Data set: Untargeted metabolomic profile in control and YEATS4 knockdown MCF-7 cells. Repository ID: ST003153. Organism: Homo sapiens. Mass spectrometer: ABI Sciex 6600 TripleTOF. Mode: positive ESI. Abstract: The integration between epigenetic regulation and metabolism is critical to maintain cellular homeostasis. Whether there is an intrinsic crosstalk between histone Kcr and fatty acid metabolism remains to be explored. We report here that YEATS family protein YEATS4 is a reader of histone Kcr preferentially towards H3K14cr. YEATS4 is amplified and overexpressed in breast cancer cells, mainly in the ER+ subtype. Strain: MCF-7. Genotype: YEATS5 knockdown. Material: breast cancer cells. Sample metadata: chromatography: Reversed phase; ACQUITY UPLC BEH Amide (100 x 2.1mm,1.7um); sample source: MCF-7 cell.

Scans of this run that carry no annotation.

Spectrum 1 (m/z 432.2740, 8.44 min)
strong (>30%): 129.1062 432.2779
medium (5-30%): 89.0607 133.0903 175.1247 372.2370 414.2715 415.2418
weak (<5%): 45.0354 60.0600 84.0819 110.0733 112.0922 113.0748 114.1099 130.0998 136.0444 147.1191 158.1019 177.1278 221.1512 222.1283 232.1053 240.1451 240.9101 241.7856 243.9539 244.2239 249.1351 258.1187 277.1338 286.2048 293.1124 294.1624 309.2891 328.8398

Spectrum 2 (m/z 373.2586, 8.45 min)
strong (>30%): 84.0818 100.0769 343.2426 373.2597
medium (5-30%): 46.0673 58.0662 60.0806 70.0679 88.0793 123.0579 128.0751 129.1077 136.0688 137.0690 147.1139 156.0779 157.1031 158.0876 186.0813 226.1594 228.1844 242.1549 244.1776 245.1536 314.1820
weak (<5%): 67.0576 86.0989 98.9847 102.0577 116.0788 124.0624 125.0584 130.0949 140.0783 164.0481 168.0794

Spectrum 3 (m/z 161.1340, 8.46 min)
strong (>30%): 72.0832 84.0831
medium (5-30%): 98.0988
weak (<5%): 42.0360 55.0542 56.0493 67.0565 70.0679 85.0666

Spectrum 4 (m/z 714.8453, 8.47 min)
strong (>30%): 70.0654 72.0831 84.0469 86.0975 102.0575 104.0563 129.1044 260.1202 682.6558
medium (5-30%): 44.0505 101.0746 106.0542 136.0834 187.1619 201.1294 209.1016 261.1139 387.2293 401.1776 406.8979 410.2357 412.3192 442.3159 449.2533 451.4185 452.2908 465.1067 472.3054 479.3101 481.3091 482.8148 598.7797 654.4771 663.3660 712.6660 712.9474

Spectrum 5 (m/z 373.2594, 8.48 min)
strong (>30%): 100.0795 343.2472 373.2618
medium (5-30%): 58.0693 70.0666 84.0855 88.0765 123.0609 129.1044 136.0686 158.0856 244.1750 245.1599 314.1915
weak (<5%): 60.0838 98.0346 128.0764 130.0482 137.0573 140.0781 156.0688 157.0994 159.0660 161.0199 163.0486 164.0533 167.1076 168.0701 186.0810 218.0082 226.1633 228.1862 231.1466 266.1545 348.2043 356.1240

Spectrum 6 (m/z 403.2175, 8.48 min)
strong (>30%): 258.1881 332.1400 403.2209
medium (5-30%): 72.0807 129.0229 156.1531 166.0357 187.1158 215.1499 228.1819 288.1475 290.1717 349.1884 359.2364 385.2076
weak (<5%): 70.0678 84.0804 136.0621 142.9553 145.0668 146.0689 157.1011 229.1531 254.1080 258.9270 262.1482 286.1613 287.0202 296.1149 305.0347 305.1918 307.6913 343.2524 357.2282 367.1884 373.2618

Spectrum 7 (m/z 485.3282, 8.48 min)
strong (>30%): 122.0729 485.3225
medium (5-30%): 70.0643 72.0819 81.0337 97.0311 119.8564 184.0793 187.1119 226.0407 230.1243 258.1903 278.8671 283.1429 284.1157 285.1258 288.1523 289.0333 290.1645 296.1125 300.7983 301.7570 302.3432 304.7280 306.1476 313.0367 317.8465 318.1297 319.7838 320.0175 347.8687 358.9967 363.0368 403.2266 406.4020 449.1490

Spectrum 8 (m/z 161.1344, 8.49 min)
strong (>30%): 72.0831 84.0842
weak (<5%): 42.0360 55.0562 56.0544 67.0575 85.0678 98.0986 144.1052

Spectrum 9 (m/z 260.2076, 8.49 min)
strong (>30%): 72.0819 84.0829 100.0781 144.1052
medium (5-30%): 98.9789 171.1541
weak (<5%): 44.0542 55.0583 56.0513 58.0682 63.9525 65.0190 86.0688 90.0380 95.0616 97.0990 109.0287 112.1127 134.9121 135.0933 136.9356 144.9872 147.0863 157.0500 159.0022 164.9798 172.0561 181.9290 182.9674 187.9086 189.1339 195.0944 200.9281 214.1245 228.9340 243.7689

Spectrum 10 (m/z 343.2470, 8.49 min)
strong (>30%): 100.0767 144.1052
medium (5-30%): 56.0734 57.0309 67.9200 70.0678 84.0842 97.1087 98.9803 113.9355 128.0764 142.9536 154.9384 172.9514 214.0875 215.1457 233.8015 235.9013 236.2446 236.9429 238.1082 240.2381 244.0564 246.8748 248.0620 252.8304 254.1617 255.0295 255.1530 256.8709 258.1858 259.9071 265.9550 282.1388 307.7480 343.2420

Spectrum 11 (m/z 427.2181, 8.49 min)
strong (>30%): 50.9851 52.9270 69.0294 72.0461 76.1087 90.0287 97.0270 100.0781 101.0647 122.0744 130.0498 134.0499 136.0653 137.0737 139.1017 171.1541 180.1157 192.8864 195.0277 199.0560 244.0345 249.0591 259.1441 261.2002 262.1937 298.0479 298.8418 302.0841 305.9878 314.9841 318.8018 323.3118 404.3081 407.9929 409.1035 410.0905

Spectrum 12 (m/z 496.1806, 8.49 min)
strong (>30%): 246.1907
medium (5-30%): 113.0462 113.9685 115.9848 117.9393 121.0270 122.0729 125.0613 132.8631 145.8957 147.8509 158.9420 161.8037 163.1616 164.9419 182.0826 184.1650 191.0289 198.8795 219.1051 219.8755 223.1111 233.1487 267.3021 272.7800 286.7750 293.7641 355.2997 363.0421 363.3421 370.4027 379.0483 397.6694 399.6926 399.9399 406.4218

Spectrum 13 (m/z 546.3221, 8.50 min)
strong (>30%): 127.9667 129.1187 136.0670 142.8595 156.0776 157.0993 163.0019 184.0792 186.1251 195.0375 197.1057 198.2003 198.9707 213.1344 226.8274 246.1841 255.3101 257.0219 260.1632 262.7902 264.1224 268.0471 269.8540 283.9049 292.8542 310.1367 396.6863 402.9500 408.8137 417.8738 418.2330 432.1161 447.9733 450.0399 529.2985 544.6236

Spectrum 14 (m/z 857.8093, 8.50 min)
strong (>30%): 72.0819 84.0829 86.0962 104.0591 136.0834 163.0683 240.1336 253.9534 260.1179 401.1859 463.7892 546.3337 570.7276 576.3719 579.9437 583.3059 585.8611 590.2574 592.0480 600.3040 602.3683 602.7202 604.2013 613.4843 619.3462 621.4640 626.3398 628.3709 630.3276 700.7629 817.6232 826.7384 828.3030 828.4526 852.5027 855.8091

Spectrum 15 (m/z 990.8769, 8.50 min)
strong (>30%): 161.1483 331.1801 383.9040 857.6025 857.9072 933.8030 934.1165 934.2583 934.4258 986.8301 987.2672 987.4924 987.6823
medium (5-30%): 172.0359 193.0172 234.1239 269.1134 274.0465 286.7702 289.9921 291.0581 497.4972 517.7355 529.4117 557.7784 667.6694 678.2968 689.3771 694.6305 698.6885 724.6086 875.9940 881.1344 882.5241 883.3467 890.4115

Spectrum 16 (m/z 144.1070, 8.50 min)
strong (>30%): 84.0829
weak (<5%): 42.0360 55.0551 57.0351 60.9892 70.0643 73.0300 88.0765 144.1052

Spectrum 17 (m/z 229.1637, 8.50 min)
strong (>30%): 70.0690 100.0767 101.0025 146.9211 183.1537 229.1616
medium (5-30%): 42.0351 43.0184 55.0541 58.0511 59.0706 60.0555 72.0867 74.9436 81.0717 84.0894 87.0416 92.0575 96.0824 114.0240 117.1044 118.9028 128.0796 135.0459 138.0446 139.0653 140.0315 144.0580 152.0724 158.0573 162.0988 166.0791 167.0422 188.1919 191.0833 211.0774

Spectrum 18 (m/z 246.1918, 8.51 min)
strong (>30%): 100.0781 117.1060
medium (5-30%): 58.0650 60.0816 84.0817 118.0874 246.1907
weak (<5%): 42.0351 56.0513 59.0749 82.0655 85.0535 98.0972 99.0936 127.0906 128.0732 152.0742 169.1028 170.0857 201.1653 229.1616

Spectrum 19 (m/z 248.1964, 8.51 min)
strong (>30%): 100.0781 117.1044
medium (5-30%): 58.0661 59.0728 60.0860 70.0643 71.0701 72.0855 79.0547 82.0655 83.0641 84.0842 85.0548 86.0897 98.0290 99.1048 101.0788 102.0831 118.1088 119.1144 124.0904 128.0717 136.0653 137.0721 138.0594 146.9228 231.1743 246.1951 248.1926
weak (<5%): 120.0934 122.0636 127.0938 129.0836 131.9559 139.1365 162.1042

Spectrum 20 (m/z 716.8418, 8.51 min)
strong (>30%): 70.0690 84.0817 86.0975 102.0561 104.0548 129.1027 260.1088 682.6594
medium (5-30%): 41.0397 60.0446 101.0746 120.0873 144.0681 149.0804 201.1314 234.1454 240.1227 243.0914 244.0806 245.1730 262.1095 328.9308 329.0964 346.1721 373.1966 403.8504 546.3239 546.5308 547.1322 600.3867 639.7729 647.5099 682.9055 696.9214 714.1862 715.3284

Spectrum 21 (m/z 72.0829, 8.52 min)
strong (>30%): 72.0832
medium (5-30%): 42.0351 50.9732 57.0586 67.3595
weak (<5%): 40.3806 43.0194 44.0505 45.9891 46.7576 47.9043 48.6778 49.0117 50.1418 51.9734 52.5260 52.9107 53.9978 54.4023 54.9385 56.0545 56.7871 56.9461 57.4957 58.0672 58.5964 58.7859 58.9271 59.5957 59.7434 59.9173 61.9733 66.0944 66.6233 67.9930 70.3729

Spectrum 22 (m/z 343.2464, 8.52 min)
strong (>30%): 84.0831 97.0285 128.0798 172.9479 240.2450 343.2425
medium (5-30%): 54.9677 70.0667 72.0856 100.0783 123.0610 125.0694 130.0917 136.9341 156.0743 162.9519 166.0848 169.1378 183.9308 184.0890 191.0777 197.2402 198.9413 199.7667 209.0287 212.2595 215.1481 223.7606 228.1249 229.0237 231.0593 234.1221 246.9326 266.0196 271.1765 325.0507

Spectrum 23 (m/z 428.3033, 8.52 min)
strong (>30%): 136.0639
medium (5-30%): 348.0815 428.3011
weak (<5%): 70.0620 88.8949 97.0382 119.0394 129.1061 137.0690 180.8013 216.0313 232.0901 250.0963 330.0716 343.2451 369.2330

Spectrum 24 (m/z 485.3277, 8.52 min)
strong (>30%): 72.0820 116.1273 122.0777 127.0766 133.1534 135.8967 136.0688 137.9210 139.0191 139.9053 142.9958 144.0835 146.1472 169.0921 176.2254 177.0360 178.0210 181.0432 182.0809 184.0795 187.8164 199.8323 234.1006 254.0926 261.2891 263.9264 266.8845 278.8816 280.2397 284.2227 339.2522 341.2951 356.8648 357.2579 363.9966 426.2589

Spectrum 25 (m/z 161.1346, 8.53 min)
strong (>30%): 72.0832 84.0844
weak (<5%): 55.0584 56.0535 70.0667

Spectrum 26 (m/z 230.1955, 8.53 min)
strong (>30%): 72.0820 84.0844 142.0897
medium (5-30%): 44.0524 55.0573 56.0503 58.0683 60.0447 70.0667 71.0501 74.0038 79.0523 82.0669 86.1067 86.9683 97.0340 98.1057 100.0797 128.9513 143.8744 144.1156 144.9790 151.1797 152.0137 152.8309 153.1525 157.0168 157.8721 158.1194 162.0669 165.0721 166.0431 166.1627 168.1049 171.0992 184.1596

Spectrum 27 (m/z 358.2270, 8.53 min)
strong (>30%): 72.0832 184.0795
medium (5-30%): 58.0662 70.0667 84.0831 85.0874 86.0989 125.0065 142.0897 143.0933 152.0796 153.0812 169.0994 170.1061 171.0936 175.1264 229.1619 230.1672 243.1640 299.1922 341.1030
weak (<5%): 73.0698 98.9902 101.1185 109.0288 131.0938 168.0903 173.1310 174.1402 197.1573 207.0260 208.1194 225.0153 225.1355 238.9528 242.1504

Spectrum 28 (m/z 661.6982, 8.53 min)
strong (>30%): 70.0667 72.0832 84.0483 86.0950 102.0534 104.0593 129.1109 184.0814 187.1487 260.1205 262.1212 358.2760 484.3174 527.6806
medium (5-30%): 73.0613 136.0803 142.0897 147.9879 149.0806 179.1271 185.1029 186.1330 197.1435 200.1224 202.1395 207.1190 216.1511 235.2287 266.0356 316.2029 357.2393 372.2041 373.2053 378.0372 473.2503 475.2457

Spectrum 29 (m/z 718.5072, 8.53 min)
strong (>30%): 84.0470 86.0963 104.0564 129.1093 260.1160
medium (5-30%): 56.0819 70.0702 102.0591 136.0869 187.1487 215.1646 221.8098 232.1158 281.3136 316.2004 317.7367 328.1645 368.2130 373.2243 394.0685 457.2785 520.2688 540.6664 546.3214 546.4594 550.5209 564.3671 570.0034 577.0477 589.3573 590.7365 602.3416 610.0405 619.8088 626.3583 639.9623

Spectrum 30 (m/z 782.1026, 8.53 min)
strong (>30%): 129.1093 187.1468 215.1996 226.1234 243.0873 245.1558 249.3101 254.1823 260.1137 261.1733 264.1273 278.1123 326.3543 331.1371 363.8465 369.2682 414.8605 419.0618 442.9344 545.3659 602.3623 612.6674 616.4196 618.3192 629.1259 632.7761 654.1041 655.3843 663.7144 667.4271 684.1079 686.4146 689.2822 706.1800 718.3358 720.5033
